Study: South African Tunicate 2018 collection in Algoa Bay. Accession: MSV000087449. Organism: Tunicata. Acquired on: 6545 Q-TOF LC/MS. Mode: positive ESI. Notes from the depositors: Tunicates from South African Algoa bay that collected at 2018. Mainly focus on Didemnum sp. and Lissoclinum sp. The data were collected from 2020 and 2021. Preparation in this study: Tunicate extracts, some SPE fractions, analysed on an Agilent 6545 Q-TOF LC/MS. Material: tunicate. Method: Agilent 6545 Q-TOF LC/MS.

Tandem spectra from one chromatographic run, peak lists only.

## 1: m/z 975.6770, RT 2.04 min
975.676 (999) 480.344 (451) 496.340 (179) 184.072 (176) 104.107 (162) 481.347 (117) 497.336 (58) 599.437 (17) 105.112 (14) 105.101 (14) 566.438 (13) 185.067 (12) 124.998 (11) 600.445 (11) 86.095 (10) 494.352 (9)

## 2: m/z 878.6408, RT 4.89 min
878.639 (999) 184.073 (371) 133.085 (357) 679.406 (275) 89.059 (188) 680.414 (150) 177.111 (104) 221.138 (59) 397.241 (36) 861.612 (33) 87.043 (29) 73.064 (28) 309.189 (27) 134.088 (26) 821.464 (22) 862.521 (21) 175.096 (21) 849.498 (21) 219.122 (21) 681.414 (20) 95.048 (20) 821.414 (20) 591.357 (19) 848.522 (19) 88.046 (19) 58.065 (18) 71.049 (18) 161.121 (18)

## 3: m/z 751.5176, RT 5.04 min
751.517 (999) 184.073 (26)

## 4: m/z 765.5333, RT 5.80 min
765.533 (999) 184.073 (15) 313.273 (10) 81.069 (8) 95.085 (8) 57.070 (7) 569.311 (6) 55.018 (5) 69.069 (5) 185.077 (5)

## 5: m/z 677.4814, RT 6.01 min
677.480 (999) 313.271 (31) 184.073 (29) 311.257 (14) 314.276 (13) 315.154 (12) 93.070 (12) 335.183 (11) 366.268 (11) 167.105 (11) 333.090 (11) 149.130 (11) 487.336 (10) 339.283 (10) 421.331 (10) 311.160 (10) 371.284 (10) 166.095 (9) 489.209 (9) 187.107 (9) 308.192 (9) 200.099 (9) 327.279 (9) 181.086 (9) 660.418 (8) 129.054 (8) 510.267 (8) 425.192 (8)

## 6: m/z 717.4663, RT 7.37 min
81.069 (999) 97.100 (984) 717.470 (978) 57.034 (925) 57.070 (912) 184.072 (891) 313.272 (784) 109.064 (653) 67.053 (642) 71.084 (633) 85.101 (616) 95.085 (549) 701.427 (491) 83.049 (489) 165.090 (457) 89.058 (447) 85.028 (446) 131.084 (443) 83.084 (418) 121.064 (406) 205.083 (390) 213.091 (387) 97.065 (381) 95.010 (376) 161.095 (361) 227.103 (359) 201.107 (355) 699.435 (349)

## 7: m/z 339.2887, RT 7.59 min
339.287 (999) 57.070 (952) 69.070 (909) 97.100 (763) 83.085 (666) 95.085 (566) 71.085 (528) 67.053 (505) 135.117 (420) 81.069 (381) 57.033 (379) 109.100 (368) 55.054 (332) 111.117 (317) 85.101 (182) 85.062 (173) 127.111 (153) 99.080 (147) 163.148 (142) 70.074 (132) 79.053 (125) 111.081 (122) 151.145 (118) 121.100 (112) 247.238 (108) 103.074 (101) 123.117 (95) 71.049 (94)

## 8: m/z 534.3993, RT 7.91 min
313.273 (999) 314.277 (294) 435.310 (274) 436.314 (85) 197.080 (44) 57.069 (42) 71.085 (42) 81.033 (39) 85.101 (37) 315.279 (32) 57.035 (21) 81.069 (21)

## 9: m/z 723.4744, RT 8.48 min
175.059 (999) 551.324 (993) 153.051 (989) 121.066 (984) 410.194 (972) 332.234 (969) 555.385 (968) 301.144 (946) 165.089 (889) 313.142 (852) 339.194 (803) 209.079 (788) 458.114 (779) 255.133 (748) 111.115 (734) 409.256 (725) 257.149 (720) 347.137 (682) 85.100 (657) 366.236 (637) 408.212 (633) 189.094 (596) 498.219 (589) 255.100 (583) 253.156 (572) 380.142 (557) 78.040 (536) 692.372 (528)

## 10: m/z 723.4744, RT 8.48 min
93.068 (999) 313.273 (797) 109.100 (655) 184.075 (546) 71.084 (520) 185.043 (512) 117.051 (511) 71.048 (502) 154.060 (494) 137.059 (493) 187.041 (492) 284.027 (489) 120.035 (487) 159.060 (487) 479.337 (448) 95.084 (427) 281.153 (413) 201.088 (407) 241.105 (401) 83.085 (399) 206.199 (380) 138.062 (380) 59.049 (366) 113.059 (366) 83.048 (364) 206.149 (363) 355.100 (354) 173.079 (353)

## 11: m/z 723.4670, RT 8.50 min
191.105 (999) 185.116 (979) 57.069 (945) 495.322 (942) 75.054 (875) 85.100 (820) 557.410 (804) 623.389 (718) 111.119 (688) 223.109 (668) 668.493 (662) 341.103 (649) 298.276 (640) 708.605 (633) 261.255 (629) 531.362 (626) 133.084 (622) 446.717 (620) 277.176 (611) 305.192 (611) 325.274 (584) 184.077 (577) 706.464 (573) 579.390 (558) 398.329 (521) 318.104 (517) 667.416 (513) 117.053 (511)

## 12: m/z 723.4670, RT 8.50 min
303.190 (999) 57.032 (924) 184.072 (896) 86.096 (828) 175.075 (734) 67.054 (728) 87.044 (700) 93.069 (700) 321.166 (696) 385.165 (690) 85.100 (678) 232.142 (677) 388.185 (619) 224.090 (617) 79.014 (601) 163.144 (592) 554.343 (591) 471.196 (573) 623.362 (552) 135.116 (547) 183.112 (545) 441.223 (504) 283.078 (491) 414.227 (490) 467.203 (486) 152.044 (485) 153.073 (480) 171.099 (478)

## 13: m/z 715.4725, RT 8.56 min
715.467 (999) 83.083 (857) 184.071 (743) 663.350 (543) 351.155 (502) 111.079 (479) 299.263 (441) 171.062 (440) 591.438 (435) 555.362 (426) 137.057 (416) 422.017 (414) 697.479 (413) 461.310 (387) 75.043 (377) 100.074 (357) 685.354 (355) 275.122 (329) 478.298 (319) 577.441 (319) 205.143 (310) 337.174 (303) 89.059 (300) 699.475 (300) 314.273 (295) 205.083 (288) 247.131 (277) 402.244 (266)

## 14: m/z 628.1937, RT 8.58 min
371.099 (999) 355.067 (839) 223.063 (324) 373.099 (246) 372.101 (244) 356.068 (226) 357.067 (223) 281.049 (147) 89.060 (133) 341.016 (129) 282.051 (128) 224.061 (127) 611.462 (118) 447.119 (116) 313.275 (90) 374.098 (89) 161.056 (87) 121.063 (86) 133.085 (84) 429.085 (82) 415.253 (78) 298.078 (78) 573.412 (76) 432.084 (74) 245.153 (74) 430.083 (74) 504.252 (73) 571.350 (69)

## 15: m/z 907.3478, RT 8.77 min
907.347 (999) 184.071 (57) 339.289 (52) 79.057 (43) 464.338 (35) 655.260 (34) 519.771 (33) 495.252 (28) 113.061 (27) 509.337 (26) 523.359 (26) 478.326 (24) 472.165 (24) 356.061 (24) 412.279 (24) 858.548 (23) 359.061 (22) 451.207 (21) 355.069 (19) 257.151 (17) 843.565 (17) 839.625 (16) 407.172 (15) 838.226 (14) 657.356 (13) 477.178 (13) 727.399 (13) 817.470 (13)

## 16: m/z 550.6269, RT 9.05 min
550.629 (999) 184.071 (275) 133.085 (200) 89.059 (99) 203.093 (91) 173.082 (82) 326.822 (69) 378.275 (66) 453.280 (65) 140.072 (58) 185.076 (53) 95.084 (51) 71.048 (50) 315.105 (49) 327.333 (47) 429.088 (47) 451.304 (47) 535.350 (46) 223.151 (45) 340.294 (43) 256.154 (39) 395.149 (37) 97.063 (36) 365.262 (33) 409.271 (33) 526.438 (32) 249.146 (30) 84.087 (30)

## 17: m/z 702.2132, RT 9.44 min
371.100 (999) 355.068 (988) 429.086 (495) 445.121 (455) 372.100 (431) 223.063 (405) 325.273 (397) 373.095 (267) 430.093 (262) 224.065 (213) 356.067 (181) 374.101 (172) 432.083 (159) 503.103 (139) 447.120 (138) 380.257 (137) 281.052 (132) 297.083 (128) 357.066 (119) 284.041 (115) 431.089 (112) 87.043 (111) 180.101 (105) 299.080 (103) 165.068 (91) 404.177 (88) 149.045 (85) 282.275 (81)

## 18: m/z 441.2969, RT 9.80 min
441.294 (999) 133.089 (155) 341.013 (112) 59.050 (101) 315.155 (85) 387.118 (22)

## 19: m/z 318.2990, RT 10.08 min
318.298 (999) 57.069 (765) 256.260 (592) 230.249 (309) 248.125 (308) 259.151 (157)

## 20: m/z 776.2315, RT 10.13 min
355.068 (999) 371.101 (916) 372.102 (809) 281.050 (793) 429.089 (780) 445.117 (729) 356.067 (594) 374.096 (518) 223.064 (497) 447.122 (464) 446.119 (352) 373.097 (343) 297.145 (311) 503.103 (306) 300.078 (218) 224.062 (199) 357.072 (185) 121.100 (181) 283.051 (175) 718.384 (142) 297.083 (117) 507.097 (115) 431.073 (109) 505.101 (91) 506.000 (90) 358.059 (76) 744.187 (75) 341.022 (71)

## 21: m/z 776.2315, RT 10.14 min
355.069 (999) 341.014 (982) 73.047 (649) 147.065 (554) 267.000 (535) 223.063 (464) 281.050 (458) 207.031 (316) 282.052 (299) 415.034 (283) 356.065 (221) 221.082 (174) 343.007 (165) 59.048 (147) 342.015 (137) 268.979 (129) 267.991 (127) 297.081 (107) 372.102 (105) 168.058 (102) 339.180 (96) 385.318 (84) 464.308 (81) 187.130 (79) 357.058 (77) 209.142 (74) 370.173 (74) 149.038 (74)

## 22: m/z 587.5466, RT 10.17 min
587.541 (999) 57.071 (312) 483.263 (184) 106.072 (177) 551.325 (144) 255.117 (137) 89.059 (87) 307.242 (64) 189.089 (44) 387.212 (32) 579.649 (30)

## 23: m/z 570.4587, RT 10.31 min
371.227 (999) 89.060 (864) 179.011 (681) 555.344 (342) 133.084 (331) 320.226 (238) 296.167 (207) 371.921 (134) 553.420 (61)

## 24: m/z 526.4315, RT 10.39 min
327.200 (999) 177.110 (280) 175.075 (241) 494.309 (165) 178.111 (132) 235.112 (125)

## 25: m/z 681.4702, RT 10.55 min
119.084 (999) 593.365 (252) 134.068 (169) 579.323 (129) 137.057 (129) 153.056 (104) 636.416 (94) 648.517 (76) 297.182 (63) 645.390 (45) 579.095 (37)

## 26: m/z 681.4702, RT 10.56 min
119.085 (999) 120.088 (170) 130.071 (47)

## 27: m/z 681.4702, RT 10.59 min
119.085 (999) 315.276 (117) 291.264 (65) 681.467 (59) 328.337 (52) 457.296 (31) 663.447 (29) 425.315 (29)

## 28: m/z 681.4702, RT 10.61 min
119.085 (999) 681.467 (482) 584.368 (295) 277.113 (193) 599.382 (186) 253.188 (94) 251.141 (67)

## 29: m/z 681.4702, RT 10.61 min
119.083 (999) 77.037 (441) 125.056 (319) 208.117 (202) 135.112 (166) 120.089 (163) 103.051 (160) 154.070 (141) 623.636 (77) 542.472 (58) 525.179 (50) 119.123 (29)

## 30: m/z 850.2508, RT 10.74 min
355.070 (999) 281.048 (705) 356.069 (476) 357.065 (465) 341.014 (435) 147.065 (399) 342.015 (372) 267.001 (304) 822.528 (165) 148.070 (151) 207.028 (136) 358.065 (134) 431.080 (115) 509.310 (112) 755.701 (106) 596.340 (102) 833.568 (94) 624.292 (89) 807.486 (86) 223.063 (84) 151.037 (81) 805.413 (76) 424.203 (70) 591.279 (69) 415.034 (68) 283.048 (67) 685.398 (64) 761.453 (48)

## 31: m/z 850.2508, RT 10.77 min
355.068 (999) 73.046 (594) 341.019 (309) 286.242 (308) 150.042 (306) 356.076 (297) 135.039 (249) 74.047 (243) 357.067 (183) 342.015 (178) 371.096 (172) 129.050 (170) 239.232 (160) 472.211 (150) 417.034 (147) 281.052 (144) 202.139 (140) 266.997 (132) 169.099 (120) 148.064 (114) 223.059 (107) 495.299 (103) 282.045 (98) 769.494 (95) 344.010 (88) 267.266 (87) 341.366 (49) 429.088 (36)

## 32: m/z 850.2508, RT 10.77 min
73.046 (999) 207.029 (721) 266.997 (720) 147.064 (589) 281.048 (451) 283.046 (382) 208.029 (308) 571.361 (279) 128.061 (261) 341.014 (251) 75.042 (248) 282.052 (232) 268.993 (208) 85.066 (197) 825.609 (163) 267.996 (131) 355.071 (130) 807.436 (126) 312.815 (123) 209.027 (87) 478.263 (75) 325.266 (61) 779.481 (54) 225.033 (33)

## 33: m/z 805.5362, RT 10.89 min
493.276 (999) 521.304 (992) 581.213 (576) 465.312 (510) 494.294 (466) 748.439 (463) 266.105 (453) 523.309 (434) 705.403 (425) 580.548 (422) 503.336 (416) 203.177 (387) 238.184 (380) 311.299 (294) 688.483 (260) 762.448 (252) 805.541 (242) 89.059 (215) 763.411 (183) 691.508 (160) 425.298 (157) 535.703 (121) 559.478 (114) 759.440 (95)

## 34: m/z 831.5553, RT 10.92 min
73.046 (999) 281.048 (753) 109.096 (563) 147.065 (550) 207.029 (451) 81.068 (450) 493.363 (419) 155.088 (333) 221.084 (283) 536.319 (235) 591.349 (207) 689.385 (203) 121.099 (203) 492.295 (191) 493.284 (181) 328.968 (174) 463.944 (171) 85.026 (129) 697.444 (119) 247.209 (113) 341.019 (110) 58.073 (83) 405.189 (72) 522.301 (68)

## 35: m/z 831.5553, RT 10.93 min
147.063 (999) 831.558 (827) 520.292 (508) 155.175 (417) 311.268 (403) 427.174 (397) 461.177 (394) 221.088 (342) 282.049 (321) 73.046 (278) 460.959 (274) 582.381 (273) 524.322 (239) 402.975 (236) 357.067 (230) 324.195 (224) 521.304 (212) 295.102 (202) 403.212 (194) 355.063 (185) 341.021 (157) 281.052 (147) 519.342 (132) 275.108 (128) 210.124 (109) 503.281 (94) 356.076 (87) 366.213 (83)

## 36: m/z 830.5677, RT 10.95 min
89.058 (999) 475.294 (843) 147.063 (805) 521.308 (610) 544.301 (548) 313.270 (467) 605.359 (460) 519.289 (455) 357.067 (437) 326.967 (400) 375.242 (400) 266.995 (373) 520.286 (352) 74.068 (347) 311.158 (336) 501.369 (311) 393.159 (286) 495.281 (285) 775.450 (246) 209.047 (211) 341.019 (199) 281.036 (183) 539.320 (174) 518.339 (150) 415.038 (148) 258.074 (147) 460.945 (146) 687.348 (127)

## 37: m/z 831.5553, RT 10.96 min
55.016 (999) 831.559 (959) 800.564 (787) 814.630 (541) 70.073 (484) 207.033 (452) 327.086 (449) 521.312 (401) 282.139 (330) 784.448 (313) 689.519 (282) 221.084 (276) 357.061 (234) 815.603 (225) 70.082 (156) 355.067 (102) 429.091 (94) 742.485 (93) 563.381 (76) 480.318 (71) 677.553 (70)

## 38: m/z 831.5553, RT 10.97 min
147.064 (999) 73.047 (731) 209.042 (600) 267.002 (313) 131.106 (310) 709.357 (305) 263.092 (300) 313.271 (280) 387.243 (272) 326.960 (245) 401.985 (243) 521.315 (187) 522.308 (186) 207.033 (184) 133.083 (167) 355.067 (128) 473.314 (109) 137.062 (92) 341.019 (84) 521.245 (83) 372.153 (68) 179.122 (67)

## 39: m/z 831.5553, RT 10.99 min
75.043 (999) 355.067 (998) 831.560 (885) 239.236 (468) 767.576 (427) 505.108 (370) 504.103 (353) 281.050 (330) 367.204 (270) 356.072 (253) 295.105 (231) 813.451 (168) 778.407 (78) 725.375 (38)

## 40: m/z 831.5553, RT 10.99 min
81.033 (999) 342.016 (824) 831.559 (756) 759.489 (662) 87.043 (657) 523.309 (627) 97.066 (617) 257.135 (589) 355.064 (581) 395.158 (515) 521.305 (510) 521.229 (504) 224.090 (481) 533.384 (470) 261.107 (385) 463.307 (378) 313.270 (356) 483.111 (345) 576.358 (337) 522.316 (327) 147.066 (319) 519.284 (277) 747.480 (264) 356.068 (242) 489.316 (233) 527.363 (218) 213.151 (200) 95.084 (175)

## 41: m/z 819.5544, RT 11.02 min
325.213 (999) 819.554 (882) 435.269 (508) 760.491 (506) 647.357 (488) 183.064 (354) 803.560 (334) 314.278 (250) 675.424 (192) 464.308 (134) 313.279 (133) 289.133 (71) 607.345 (38)

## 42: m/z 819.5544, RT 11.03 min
69.068 (999) 107.047 (621) 563.310 (516) 608.372 (331) 466.352 (271) 819.544 (258) 592.349 (247) 418.276 (208) 773.517 (188) 365.150 (182) 439.315 (128) 296.159 (126) 594.279 (67) 549.373 (49)

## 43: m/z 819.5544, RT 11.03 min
507.288 (999) 55.052 (827) 86.061 (667) 385.344 (497) 259.179 (459) 791.491 (206) 774.491 (197) 597.330 (164) 622.674 (151) 287.033 (113) 86.097 (38)

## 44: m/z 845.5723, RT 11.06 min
845.571 (999) 132.072 (427) 153.090 (313) 745.552 (207) 346.256 (132) 518.233 (65) 784.473 (43) 465.319 (37) 132.095 (21)

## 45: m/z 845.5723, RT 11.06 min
89.060 (999) 845.570 (887) 538.119 (755) 311.255 (724) 449.287 (689) 153.051 (614) 631.369 (459) 227.123 (457) 490.321 (422) 232.120 (401) 397.289 (385) 704.473 (375) 135.063 (346) 510.298 (335) 801.453 (315) 596.280 (212) 779.471 (200) 659.356 (190) 225.219 (147) 827.585 (124) 709.387 (120) 689.515 (87) 437.381 (67) 815.494 (40) 449.365 (23)

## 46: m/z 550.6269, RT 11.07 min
550.632 (999) 69.070 (634) 67.053 (302) 218.167 (182) 134.088 (132) 107.090 (55) 69.097 (18)

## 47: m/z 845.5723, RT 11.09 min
845.568 (999) 577.365 (555) 710.370 (525) 533.293 (448) 189.126 (413) 313.265 (335) 515.326 (296) 451.211 (278) 534.305 (278) 555.345 (268) 368.217 (254) 601.371 (251) 384.202 (239) 803.412 (139) 451.267 (15)

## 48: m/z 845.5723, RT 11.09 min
235.199 (999) 89.057 (994) 57.070 (942) 107.087 (918) 138.091 (474) 550.410 (461) 337.268 (344) 227.127 (341) 211.204 (287) 194.077 (267) 311.257 (266) 339.285 (262) 460.202 (227) 242.070 (215) 181.070 (211) 631.455 (203) 536.319 (137) 537.337 (68) 443.331 (41)

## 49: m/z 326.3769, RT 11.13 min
71.085 (999) 285.112 (236)

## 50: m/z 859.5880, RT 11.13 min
433.328 (999) 182.092 (902) 859.599 (892) 201.089 (820) 517.388 (511) 658.506 (387) 522.308 (330) 357.305 (282) 845.657 (231) 823.462 (210)

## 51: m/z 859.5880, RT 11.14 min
514.357 (999) 59.048 (843) 350.271 (773) 215.197 (679) 98.103 (640) 97.063 (614) 549.318 (583) 548.307 (519) 248.210 (510) 547.308 (452) 129.073 (343) 566.341 (334) 601.358 (254) 294.098 (245) 233.117 (236) 532.318 (220) 614.533 (213) 225.221 (137) 522.308 (109) 419.771 (78) 291.015 (72) 285.240 (53)
